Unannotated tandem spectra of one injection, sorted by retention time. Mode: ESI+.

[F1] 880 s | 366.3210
peakList = {54.9620: 7, 57.0110: 99, 59.0530: 12, 68.9520: 11, 71.0411: 71, 80.9480: 22, 83.0210: 44, 84.0690: 7, 85.1080: 100, 89.0171: 42, 95.0650: 15, 97.0540: 10, 98.9830: 12, 100.9940: 22, 109.1351: 11, 113.0590: 7, 133.1350: 42, 138.0881: 7, 148.9190: 21, 151.0200: 27, 195.1850: 18, 202.0680: 12, 205.1470: 20, 307.2650: 44, 320.2670: 7, 331.4061: 8, 348.2090: 19, 349.3141: 31}

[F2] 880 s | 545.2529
peakList = {71.0530: 4, 86.9351: 3, 89.0280: 16, 104.0570: 12, 111.0650: 3, 119.0790: 100, 120.1301: 36, 121.0520: 4, 123.0440: 5, 132.9870: 19, 133.8790: 6, 147.1040: 4, 148.9110: 3, 165.1080: 6, 177.0941: 3, 184.0051: 40, 184.9980: 11, 186.0510: 4, 209.0931: 2, 247.1060: 5, 291.2540: 11, 321.3600: 2, 359.1200: 2, 403.1380: 4, 505.9150: 3, 528.3060: 5, 528.6590: 3, 529.3640: 9}

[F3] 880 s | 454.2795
peakList = {54.9131: 3, 56.9761: 59, 69.0351: 5, 71.0390: 92, 81.0160: 6, 83.1171: 46, 85.1150: 88, 89.0641: 73, 97.0140: 8, 113.0730: 5, 131.1061: 3, 133.0381: 100, 141.0590: 14, 148.9720: 31, 177.0070: 19, 195.0861: 8, 198.9970: 4, 210.1030: 3, 221.0620: 7, 239.0670: 46, 243.2680: 6, 279.1300: 9, 283.0000: 3, 283.3230: 4, 313.2900: 5, 419.4140: 3, 436.2610: 6, 437.4090: 19}

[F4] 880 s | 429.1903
peakList = {56.9430: 2, 69.0051: 3, 71.0330: 2, 73.1060: 9, 90.9781: 6, 99.0461: 13, 111.0430: 3, 119.1370: 5, 121.0850: 3, 123.1121: 3, 129.0620: 2, 133.0500: 100, 139.0831: 4, 140.0670: 4, 148.9451: 7, 166.9830: 6, 185.1350: 4, 186.0981: 3, 203.1030: 10, 204.0680: 12, 205.0630: 7, 208.9960: 5, 279.0070: 4, 325.0800: 4, 341.0190: 7, 359.0900: 26, 411.2100: 3}

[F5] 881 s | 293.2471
peakList = {57.0170: 7, 71.0000: 4, 81.0780: 5, 83.0490: 4, 85.0720: 2, 95.0660: 5, 97.1230: 2, 101.0110: 20, 107.0581: 2, 109.0530: 5, 111.0950: 3, 121.0250: 3, 123.0350: 100, 133.0520: 3, 148.9500: 24, 163.0000: 3, 197.0480: 16, 201.0771: 6, 217.1000: 3, 219.1021: 4, 233.0620: 4, 237.0860: 3, 257.2241: 9, 275.2200: 8}

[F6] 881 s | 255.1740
peakList = {55.0050: 25, 57.0221: 55, 67.0221: 15, 69.0771: 43, 71.0061: 24, 80.9790: 28, 83.0310: 32, 93.0150: 20, 95.1030: 42, 97.1080: 31, 109.1391: 38, 110.9790: 18, 121.0621: 25, 123.0780: 16, 131.0310: 18, 135.0981: 19, 137.1051: 14, 143.0160: 14, 149.1051: 12, 156.9760: 31, 171.0990: 31, 173.1720: 22, 181.0830: 16, 185.0720: 15, 195.0390: 32, 199.0811: 100, 213.1050: 19, 237.1390: 27}

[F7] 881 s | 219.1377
peakList = {54.9980: 16, 55.9760: 11, 66.9360: 5, 83.0740: 11, 84.0060: 12, 89.1160: 5, 95.1270: 4, 100.0451: 100, 101.0330: 16, 102.0171: 10, 110.9751: 22, 112.0470: 25, 113.0491: 5, 121.0681: 4, 123.8821: 5, 128.0291: 5, 129.0680: 10, 130.0570: 9, 134.1360: 4, 155.0471: 13, 156.0110: 43, 158.0271: 4, 160.0841: 4, 161.9841: 7, 173.1071: 8, 174.0630: 19, 190.0060: 4, 203.0061: 7}

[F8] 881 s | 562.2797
peakList = {89.0560: 4, 102.1030: 3, 105.0491: 2, 111.0170: 6, 119.0210: 91, 120.0550: 5, 121.0440: 2, 129.0141: 4, 133.0161: 100, 134.0341: 9, 135.0660: 3, 142.8670: 2, 267.2070: 3, 279.0220: 31, 310.2480: 15, 413.2350: 18, 505.3170: 4, 506.2190: 2, 529.3880: 2}

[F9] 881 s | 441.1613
peakList = {56.9730: 6, 71.0340: 5, 81.0500: 6, 85.0730: 9, 89.0450: 15, 98.9990: 100, 109.0551: 4, 119.0080: 14, 123.1231: 8, 127.1270: 3, 133.0140: 11, 142.9191: 3, 153.0551: 6, 180.8920: 4, 184.2031: 3, 184.9340: 5, 193.1240: 5, 195.0390: 3, 203.1790: 9, 220.9490: 4, 312.9610: 3, 315.1520: 3, 341.2581: 6, 352.0960: 39, 353.2820: 5, 381.3740: 5, 405.2550: 3, 423.1860: 6}

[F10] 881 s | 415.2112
peakList = {69.0460: 4, 73.0490: 3, 81.0310: 4, 85.0011: 2, 91.0190: 3, 111.0810: 2, 117.0340: 3, 119.0360: 100, 120.1001: 73, 121.0770: 18, 123.0591: 3, 124.9940: 4, 132.9831: 3, 135.1430: 5, 136.0930: 2, 137.0310: 3, 149.0271: 2, 163.0080: 4, 165.0240: 2, 180.9920: 2, 202.0211: 4, 203.0131: 2, 347.1250: 3, 349.0230: 2, 357.2271: 5, 361.2120: 4, 381.2241: 9, 399.3710: 5}

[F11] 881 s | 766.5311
peakList = {71.0460: 12, 85.0670: 17, 87.0180: 42, 90.0771: 25, 121.0290: 15, 131.0011: 13, 133.0560: 100, 134.0451: 14, 149.0310: 17, 165.0941: 7, 176.9890: 25, 178.1151: 6, 209.1641: 7, 230.8070: 7, 247.2420: 22, 248.1790: 11, 256.1370: 6, 285.3401: 8, 289.1460: 7, 291.2320: 31, 292.1971: 28, 336.0350: 9, 415.2360: 7, 512.2820: 8, 657.1241: 6, 725.3511: 5, 750.4310: 12, 750.9901: 5}

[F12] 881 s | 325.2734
peakList = {56.9590: 16, 69.0060: 3, 70.9611: 3, 81.0031: 4, 83.0790: 4, 84.9950: 2, 97.0960: 4, 107.1060: 2, 109.1171: 5, 111.0041: 3, 121.0551: 3, 123.0991: 4, 132.9850: 3, 135.0290: 4, 175.1771: 2, 181.0350: 2, 205.1900: 2, 209.1850: 3, 212.9740: 23, 251.1740: 2, 265.1671: 4, 269.1090: 100, 279.1950: 3, 289.2820: 3, 297.2930: 10, 307.1771: 9}

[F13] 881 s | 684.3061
peakList = {72.8981: 18, 91.1170: 13, 119.1180: 68, 120.0291: 15, 149.0230: 16, 202.0881: 6, 221.2530: 10, 225.0380: 17, 239.1010: 11, 240.1160: 6, 284.9541: 18, 295.0721: 8, 299.1900: 8, 340.9190: 11, 341.9580: 8, 355.0851: 22, 356.0960: 30, 358.9530: 54, 359.9810: 35, 363.1111: 10, 429.0460: 17, 430.1341: 52, 509.1310: 8, 510.2800: 8, 565.1221: 12, 566.2600: 91, 570.5750: 17, 622.3160: 100}

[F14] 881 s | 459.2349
peakList = {72.9490: 11, 90.9910: 14, 119.0580: 62, 123.0700: 25, 132.9351: 17, 135.0300: 17, 148.9971: 47, 166.9961: 31, 167.9151: 13, 202.0271: 11, 216.1790: 41, 220.9971: 19, 222.0270: 18, 225.0421: 32, 226.0000: 45, 227.1021: 10, 227.9680: 10, 239.0950: 39, 240.0650: 30, 246.1320: 33, 258.9840: 17, 259.9810: 17, 299.1100: 20, 299.9930: 34, 314.2520: 11, 360.1320: 23, 363.0810: 11, 372.1710: 100}

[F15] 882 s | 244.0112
peakList = {54.9930: 77, 56.9210: 7, 58.0681: 5, 69.0580: 3, 73.0691: 23, 81.0680: 3, 83.1040: 100, 84.9430: 14, 95.0851: 4, 102.1161: 5, 112.0290: 11, 113.9721: 4, 116.9970: 3, 121.0871: 4, 129.9360: 7, 131.9120: 7, 135.0140: 3, 141.0580: 5, 158.0290: 10, 160.0060: 35, 163.0780: 3, 169.8900: 3, 188.0130: 6, 198.2391: 4, 202.0540: 4, 209.1401: 4, 215.9550: 7, 226.0460: 8}

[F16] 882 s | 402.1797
peakList = {57.0000: 10, 70.9600: 14, 73.0200: 8, 99.0270: 100, 100.0370: 34, 110.9810: 15, 121.0180: 15, 125.0450: 52, 129.0360: 40, 138.9610: 8, 149.0170: 61, 156.9370: 32, 171.1290: 17, 185.0300: 39, 221.0830: 22, 222.0260: 31, 224.9371: 51, 225.9940: 47, 227.0681: 7, 239.0950: 19, 240.0630: 37, 259.0500: 10, 295.1240: 12, 296.0470: 52, 299.1411: 8, 300.0131: 22, 314.1530: 18, 347.1831: 11}

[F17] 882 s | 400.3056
peakList = {57.0571: 34, 71.0460: 18, 85.1050: 19, 88.0570: 9, 89.0210: 37, 111.0390: 11, 119.1620: 8, 121.1050: 43, 123.0871: 6, 129.0991: 7, 133.0930: 21, 147.1001: 9, 165.0401: 52, 177.1120: 11, 183.1280: 7, 199.0361: 9, 200.0390: 6, 209.0990: 12, 220.9751: 7, 233.1290: 10, 249.1041: 12, 267.1320: 7, 271.1210: 100, 277.2050: 19, 295.2430: 8, 316.1380: 13, 347.1271: 11, 400.3021: 67}

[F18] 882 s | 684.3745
peakList = {73.0240: 9, 91.0290: 10, 108.9391: 3, 111.1350: 4, 119.1590: 85, 133.1371: 8, 149.0020: 8, 166.9220: 4, 221.1041: 6, 225.0110: 9, 239.0360: 13, 251.2600: 5, 285.0440: 8, 299.1130: 11, 340.9730: 6, 342.8650: 2, 355.0610: 30, 359.0001: 53, 363.1601: 4, 400.8961: 3, 418.8200: 3, 429.1140: 34, 509.1190: 10, 515.4220: 3, 565.2791: 100, 621.3090: 90, 621.9771: 3, 667.4741: 7}

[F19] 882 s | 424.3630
peakList = {54.9201: 2, 56.9960: 5, 60.0531: 19, 67.0611: 3, 69.0221: 9, 71.0490: 3, 81.0860: 3, 83.0370: 7, 85.0230: 100, 89.0440: 4, 97.0760: 5, 99.0810: 6, 109.0370: 3, 111.1100: 3, 133.1210: 4, 144.0800: 4, 151.0001: 2, 161.1660: 2, 175.0460: 2, 239.1100: 2, 245.2581: 4, 263.2501: 3, 364.2471: 2, 365.2900: 2, 406.3340: 2, 407.3890: 2}

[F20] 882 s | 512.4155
peakList = {56.9461: 4, 71.0210: 4, 85.0910: 4, 89.0360: 11, 101.1060: 5, 104.0741: 13, 132.9931: 7, 177.0441: 5, 184.0650: 100, 202.1361: 2, 283.2280: 2, 301.3390: 3, 445.7190: 3, 459.4110: 3, 494.3690: 4, 495.3850: 3}

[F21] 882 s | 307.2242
peakList = {57.0051: 23, 58.9290: 21, 66.9671: 23, 69.0560: 24, 80.9060: 42, 82.9740: 28, 85.0711: 17, 95.0811: 43, 97.0721: 32, 99.0900: 27, 109.0991: 35, 121.0500: 100, 123.1190: 22, 135.1060: 25, 136.9651: 16, 147.1530: 19, 149.0280: 45, 161.1010: 20, 163.1050: 29, 213.0220: 27, 215.0531: 16, 233.0960: 16, 247.1880: 34, 251.0671: 27, 261.0161: 17, 271.2301: 20, 279.1470: 23, 289.2070: 54}

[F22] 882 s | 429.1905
peakList = {68.8941: 5, 73.0260: 11, 80.9330: 7, 83.0990: 5, 85.0871: 5, 91.0100: 14, 99.0300: 15, 108.9901: 5, 111.1511: 8, 119.1191: 13, 121.0541: 5, 123.1480: 15, 133.1340: 100, 134.0441: 65, 149.0910: 9, 159.1320: 5, 167.0790: 8, 167.9871: 6, 186.0851: 5, 204.2060: 5, 205.1820: 5, 216.0910: 61, 242.1100: 6, 340.9820: 5, 342.0360: 5, 358.9000: 12, 359.9691: 44, 395.4371: 4}

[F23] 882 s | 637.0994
peakList = {71.0340: 9, 80.9560: 8, 98.1261: 100, 99.0910: 30, 103.9860: 6, 115.0400: 6, 116.1391: 22, 131.0391: 9, 133.1190: 11, 142.0401: 40, 160.0320: 33, 311.3481: 9, 345.0920: 6, 425.1610: 8, 435.1690: 8, 443.1260: 7, 458.2110: 6, 460.9380: 11, 525.3280: 16, 560.1411: 61, 563.1421: 9, 569.9210: 7, 577.3220: 13, 579.0870: 17, 581.2630: 61, 601.2770: 7, 619.2310: 32, 620.0880: 91}

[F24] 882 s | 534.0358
peakList = {72.9520: 17, 86.0870: 12, 104.1230: 23, 117.0420: 10, 133.0900: 16, 149.0330: 20, 159.0090: 63, 167.1390: 17, 193.0541: 10, 221.1351: 22, 222.0040: 30, 225.0170: 26, 226.1460: 15, 239.1680: 50, 240.0190: 47, 299.0451: 27, 299.7720: 21, 314.3401: 10, 337.3380: 15, 379.2981: 31, 395.0280: 10, 405.2551: 10, 474.4590: 11, 475.1931: 45, 489.9240: 100, 490.3520: 65, 516.1021: 13, 517.4041: 15}

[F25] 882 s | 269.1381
peakList = {55.0580: 33, 55.9980: 10, 57.0510: 26, 69.9600: 6, 71.0680: 12, 81.0830: 8, 83.0780: 13, 85.1150: 11, 88.0860: 14, 90.9820: 5, 95.0940: 15, 96.0350: 11, 97.0310: 11, 98.0960: 5, 99.1090: 100, 99.9880: 55, 102.9860: 4, 104.9951: 5, 108.9980: 11, 137.9811: 5, 143.0430: 5, 158.0750: 14, 171.1800: 4, 174.1600: 5, 175.0130: 6, 185.9250: 5, 214.0320: 16, 228.0021: 8}

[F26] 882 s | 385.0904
peakList = {54.9980: 7, 66.9621: 6, 72.9861: 15, 79.0230: 8, 81.0030: 7, 91.0820: 24, 93.0480: 7, 99.0120: 32, 102.0510: 15, 105.1200: 6, 107.0790: 5, 119.0721: 12, 123.0640: 10, 131.0431: 6, 149.0200: 19, 160.0011: 20, 167.0740: 13, 170.0240: 6, 202.0890: 8, 216.0150: 7, 221.0930: 37, 225.0190: 100, 227.0350: 17, 234.1131: 7, 238.9991: 36, 244.0341: 17, 295.0591: 17, 299.0180: 19}

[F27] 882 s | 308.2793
peakList = {54.9420: 9, 56.9301: 67, 59.0180: 22, 66.9780: 10, 69.0361: 12, 71.0031: 42, 73.0480: 11, 82.0631: 8, 84.9731: 40, 88.9910: 85, 95.0330: 15, 99.0081: 12, 101.0171: 45, 107.1000: 12, 112.9721: 13, 117.1170: 12, 120.9410: 12, 122.0620: 15, 129.1190: 22, 133.0250: 28, 151.0461: 100, 172.9180: 8, 205.0630: 7, 214.1440: 12, 252.1570: 10, 255.2071: 18, 272.1470: 12, 290.1020: 20}

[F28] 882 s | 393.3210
peakList = {56.9550: 9, 70.9900: 15, 85.0511: 100, 86.9990: 3, 88.9960: 6, 102.0210: 2, 123.0690: 2, 131.0160: 3, 148.9850: 6, 151.0230: 3, 227.1440: 4, 338.0591: 2, 376.2780: 3}

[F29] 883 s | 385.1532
peakList = {73.0730: 24, 74.0820: 14, 82.8970: 13, 91.0530: 22, 98.9780: 19, 123.0611: 14, 143.0331: 16, 149.0261: 22, 150.9211: 15, 161.9270: 32, 167.0270: 29, 171.9691: 20, 174.0181: 16, 217.9021: 16, 218.9310: 16, 221.0810: 19, 223.0310: 20, 225.1770: 59, 226.0800: 40, 226.9680: 100, 228.9671: 13, 239.0121: 25, 241.1091: 21, 245.9810: 45, 298.0970: 29, 327.2401: 18, 331.1440: 36, 369.3340: 17}

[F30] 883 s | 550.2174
peakList = {151.0170: 18, 166.9790: 17, 221.1751: 29, 222.0941: 37, 222.9350: 28, 223.2450: 32, 224.0650: 27, 225.0760: 39, 226.0790: 32, 227.0350: 58, 228.0591: 21, 239.0290: 78, 240.0130: 62, 241.0540: 80, 242.0860: 26, 297.1671: 36, 298.1511: 49, 300.0650: 29, 301.0731: 41, 301.9901: 21, 316.1041: 17, 370.1511: 26, 371.1840: 53, 371.8160: 25, 372.1320: 29, 451.1830: 30, 452.0750: 100, 535.2260: 16}

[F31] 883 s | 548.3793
peakList = {58.9690: 4, 101.0991: 11, 109.0631: 4, 111.0020: 6, 117.0741: 5, 119.1141: 52, 120.0730: 11, 121.0080: 7, 129.1220: 11, 133.0291: 14, 133.8430: 4, 134.1740: 4, 135.0701: 7, 163.9630: 11, 183.1970: 6, 184.0460: 10, 185.0480: 11, 186.0780: 6, 186.9770: 4, 201.1350: 31, 273.0780: 45, 313.2930: 100, 385.2340: 9, 401.1770: 37, 407.2410: 8, 451.3980: 9, 505.2020: 18, 530.3240: 5}

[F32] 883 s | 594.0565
peakList = {69.9980: 47, 72.0181: 3, 72.8950: 7, 74.0341: 2, 87.0530: 7, 98.1180: 100, 116.0360: 85, 129.9510: 3, 133.0590: 3, 184.1041: 2, 371.1680: 2, 490.0400: 58, 533.1210: 10, 534.0100: 79, 576.0300: 34, 576.5670: 4, 577.0460: 8}

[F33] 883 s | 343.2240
peakList = {56.8981: 9, 72.9860: 14, 83.0390: 6, 91.0550: 12, 93.0830: 4, 95.1301: 8, 98.9751: 5, 105.0240: 18, 109.0440: 6, 111.0510: 4, 123.0760: 9, 133.1520: 5, 135.1530: 4, 143.0520: 5, 163.0890: 26, 187.1380: 12, 202.0721: 4, 210.9551: 4, 240.1510: 5, 241.0640: 7, 255.0691: 5, 269.1570: 12, 282.2340: 12, 287.2300: 11, 297.2480: 72, 301.2180: 6, 325.1801: 100, 327.0310: 4}

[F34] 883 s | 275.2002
peakList = {69.1030: 4, 71.0061: 6, 85.0710: 7, 93.0620: 4, 105.0410: 100, 107.1050: 5, 109.1300: 11, 121.0560: 5, 133.0470: 5, 135.1030: 10, 137.0570: 4, 145.0470: 5, 147.1640: 8, 149.0380: 10, 158.9320: 4, 161.0360: 10, 163.1131: 4, 165.0440: 4, 173.0251: 5, 175.1280: 6, 187.1670: 4, 189.0980: 5, 191.0480: 4, 197.0340: 55, 201.1951: 14, 215.2651: 6, 217.1741: 7, 257.1620: 31}

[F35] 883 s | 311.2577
peakList = {54.9110: 7, 57.0101: 20, 69.0350: 14, 72.9910: 16, 81.1000: 7, 91.1040: 25, 97.0231: 11, 105.0780: 7, 107.0551: 17, 108.0970: 9, 109.1480: 8, 111.0720: 6, 121.0951: 8, 123.1371: 5, 135.0330: 7, 149.0941: 10, 149.9890: 8, 167.0461: 5, 181.0360: 20, 182.0320: 20, 213.0900: 4, 221.0531: 75, 225.0150: 43, 227.1270: 8, 239.0450: 100, 251.0440: 5, 275.2670: 4, 293.1811: 20}

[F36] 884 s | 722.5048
peakList = {86.9520: 38, 89.0860: 100, 90.0881: 11, 121.0810: 13, 122.0740: 10, 131.1241: 15, 133.1030: 68, 134.0030: 23, 135.0510: 16, 147.0291: 16, 149.0980: 10, 165.0140: 14, 177.0070: 14, 184.0720: 34, 202.0450: 10, 203.0220: 10, 247.1480: 18, 248.2300: 22, 259.0960: 11, 291.2800: 26, 292.2520: 26, 293.0651: 22, 375.7130: 11, 428.4810: 14, 481.3631: 9, 617.3500: 10, 706.3480: 15, 707.6080: 26}

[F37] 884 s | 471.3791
peakList = {56.9421: 27, 69.0670: 18, 70.9861: 18, 81.0421: 31, 83.0470: 21, 89.1161: 69, 93.1000: 23, 95.1180: 29, 97.0700: 22, 102.1321: 27, 106.9580: 17, 109.0931: 20, 111.1000: 24, 119.0590: 27, 121.1080: 54, 133.1290: 100, 162.9571: 27, 164.9521: 23, 173.1880: 20, 175.1251: 19, 181.0940: 19, 209.1100: 22, 233.1401: 22, 277.2390: 44, 283.1170: 40, 339.2470: 21, 359.1400: 34, 453.2650: 19}

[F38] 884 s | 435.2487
peakList = {56.9750: 8, 81.0291: 6, 99.0190: 15, 119.1370: 30, 120.0721: 6, 123.0831: 10, 132.9580: 5, 135.1261: 6, 149.0680: 7, 181.1770: 5, 202.1200: 6, 235.1790: 5, 271.0970: 6, 285.1830: 8, 287.2570: 54, 297.2370: 20, 315.1520: 16, 323.0900: 19, 325.2870: 100, 328.2470: 16, 335.0930: 11, 343.2110: 45, 371.2810: 6, 375.2430: 11, 379.0471: 13, 379.4351: 6, 382.3600: 6, 417.2950: 20}

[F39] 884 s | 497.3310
peakList = {60.0720: 2, 71.0270: 4, 86.0990: 4, 87.1230: 2, 104.0910: 58, 105.1110: 27, 106.0910: 4, 107.0100: 2, 119.0310: 4, 132.9621: 2, 184.0380: 100, 185.0900: 39, 186.0531: 23, 186.9890: 11, 255.1001: 2, 314.3510: 4, 423.3270: 2, 437.2640: 16, 451.2890: 2, 461.3980: 2, 464.2831: 2, 479.3651: 30}

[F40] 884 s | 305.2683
peakList = {56.9071: 45, 69.0670: 43, 81.0210: 36, 88.9840: 19, 95.0311: 44, 107.0500: 33, 111.1060: 63, 119.0450: 21, 121.0480: 47, 123.0741: 69, 133.0710: 22, 135.1490: 43, 137.0100: 20, 147.0681: 26, 149.0610: 33, 151.0181: 21, 161.0401: 27, 164.0421: 85, 175.0340: 23, 203.1800: 19, 217.2440: 27, 227.1120: 21, 229.1870: 26, 231.1520: 21, 245.2400: 31, 259.1950: 31, 269.2080: 50, 287.2050: 100}

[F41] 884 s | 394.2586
peakList = {56.9861: 7, 71.0681: 11, 83.0451: 3, 85.0780: 100, 86.0341: 2, 86.9741: 3, 89.0230: 4, 113.1171: 3, 123.0900: 2, 131.1201: 3, 148.9611: 10, 151.0330: 3, 195.0641: 3, 227.1691: 3, 338.1931: 2, 366.1800: 3, 376.3170: 5}

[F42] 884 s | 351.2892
peakList = {57.0030: 34, 69.0130: 19, 71.0840: 23, 81.0260: 42, 83.0300: 20, 85.1180: 19, 95.1280: 41, 97.0720: 18, 101.0490: 83, 102.0981: 42, 109.0820: 33, 121.0300: 15, 123.1060: 61, 133.0531: 16, 137.0661: 20, 143.1100: 20, 145.1300: 24, 149.0970: 25, 165.0031: 21, 193.1380: 48, 202.0261: 33, 221.1760: 24, 228.1340: 42, 239.0741: 33, 277.1210: 21, 295.1260: 100, 309.1341: 38, 333.2220: 65}

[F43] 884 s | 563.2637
peakList = {82.9561: 3, 111.0151: 4, 119.1060: 25, 120.1100: 8, 123.0251: 2, 129.0540: 5, 133.1021: 100, 133.8450: 3, 243.0280: 3, 263.0201: 3, 279.1460: 19, 312.9320: 2, 411.0780: 4, 509.3081: 2, 545.3080: 4}

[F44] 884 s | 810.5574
peakList = {80.9651: 9, 85.0910: 11, 86.9990: 22, 89.0700: 43, 121.0680: 9, 129.0881: 8, 131.0570: 11, 133.0970: 42, 177.0160: 29, 184.0620: 100, 185.1010: 9, 225.0690: 8, 242.8851: 7, 248.2050: 10, 277.1851: 8, 279.1181: 14, 289.3010: 14, 291.2241: 12, 292.3410: 8, 437.1200: 12, 477.0131: 9, 581.0080: 8, 581.4040: 9, 618.5450: 7, 651.5651: 15, 757.5530: 7, 775.6730: 9, 794.3600: 7}

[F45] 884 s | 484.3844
peakList = {56.9491: 18, 71.0820: 17, 81.0460: 22, 84.0920: 26, 89.0321: 33, 101.0640: 20, 102.0770: 64, 123.1370: 59, 133.0551: 38, 177.0000: 17, 184.0650: 35, 202.0860: 66, 203.1210: 17, 216.0751: 56, 217.1010: 19, 227.2460: 22, 284.0950: 48, 284.7630: 25, 285.1810: 82, 291.1700: 14, 298.1640: 15, 335.0930: 24, 384.3501: 22, 385.2800: 29, 413.0951: 100, 426.7680: 15, 431.3970: 46, 466.2101: 16}

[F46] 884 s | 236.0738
peakList = {44.9541: 3, 55.9311: 8, 56.9890: 33, 58.0280: 14, 58.9850: 4, 66.9970: 3, 68.9921: 5, 71.0501: 3, 74.0630: 3, 77.0111: 12, 81.0721: 4, 89.0071: 3, 91.0140: 3, 95.0891: 49, 96.1030: 3, 104.0760: 12, 104.9970: 9, 107.0151: 6, 109.0371: 4, 124.1001: 4, 133.0350: 7, 136.1160: 3, 140.9321: 48, 179.0280: 11, 180.0380: 30, 218.1580: 6, 219.0130: 100, 221.1730: 6}

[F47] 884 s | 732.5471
peakList = {71.0911: 15, 83.1121: 15, 85.0720: 22, 86.9670: 11, 89.0510: 100, 99.1330: 6, 115.1380: 3, 131.0731: 5, 133.0621: 89, 149.1371: 3, 161.0460: 4, 175.0771: 3, 177.0990: 26, 179.1370: 3, 184.0391: 7, 189.1340: 3, 202.1310: 3, 221.0840: 8, 265.1271: 4, 292.9920: 3, 311.1110: 3, 328.1970: 3, 371.1471: 4, 459.5410: 3, 547.3311: 7, 581.2610: 3, 675.8590: 3, 715.5310: 3}

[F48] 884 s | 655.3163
peakList = {83.0981: 5, 175.0260: 2, 181.0030: 6, 283.1440: 6, 313.1560: 22, 369.2390: 30, 487.0900: 11, 543.2070: 83, 599.3330: 100}

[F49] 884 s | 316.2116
peakList = {54.9371: 6, 57.0090: 18, 71.0611: 10, 81.0880: 10, 83.0410: 8, 84.9810: 14, 90.9810: 7, 92.0771: 7, 95.0320: 10, 97.1340: 10, 102.1390: 45, 111.1110: 6, 116.0031: 9, 121.0480: 7, 121.9890: 7, 123.0701: 24, 139.1700: 9, 139.9880: 6, 151.0190: 7, 158.9991: 17, 176.0240: 28, 184.1760: 7, 203.1720: 8, 204.0231: 9, 216.1060: 100, 253.1841: 8, 257.2080: 8, 298.0580: 15}

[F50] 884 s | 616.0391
peakList = {89.0141: 38, 110.9240: 32, 132.9890: 70, 142.0200: 30, 153.1610: 47, 200.9480: 32, 225.9300: 100, 259.9300: 31, 305.7660: 37, 306.0751: 32, 333.8400: 26, 345.9771: 26, 375.9010: 29, 376.8981: 27, 383.8830: 53, 402.0951: 66, 455.1561: 48, 460.0891: 28, 474.4861: 45, 476.3051: 51, 477.0640: 25, 478.2610: 36, 487.6811: 55, 548.0740: 32, 556.2510: 45, 556.9280: 39, 567.3030: 36, 598.2390: 41}

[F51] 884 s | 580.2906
peakList = {68.9621: 3, 73.0280: 2, 86.9850: 2, 89.0510: 6, 104.0900: 3, 110.9880: 3, 121.0300: 4, 133.0511: 100, 149.0660: 3, 151.1291: 3, 155.0770: 4, 177.0510: 3, 279.0930: 28, 393.9680: 3, 411.0680: 5, 411.3771: 5, 429.1090: 6, 490.2650: 3, 520.3931: 2, 562.2460: 3}

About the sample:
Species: Homo sapiens
MS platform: Orbitrap Eclipse
Run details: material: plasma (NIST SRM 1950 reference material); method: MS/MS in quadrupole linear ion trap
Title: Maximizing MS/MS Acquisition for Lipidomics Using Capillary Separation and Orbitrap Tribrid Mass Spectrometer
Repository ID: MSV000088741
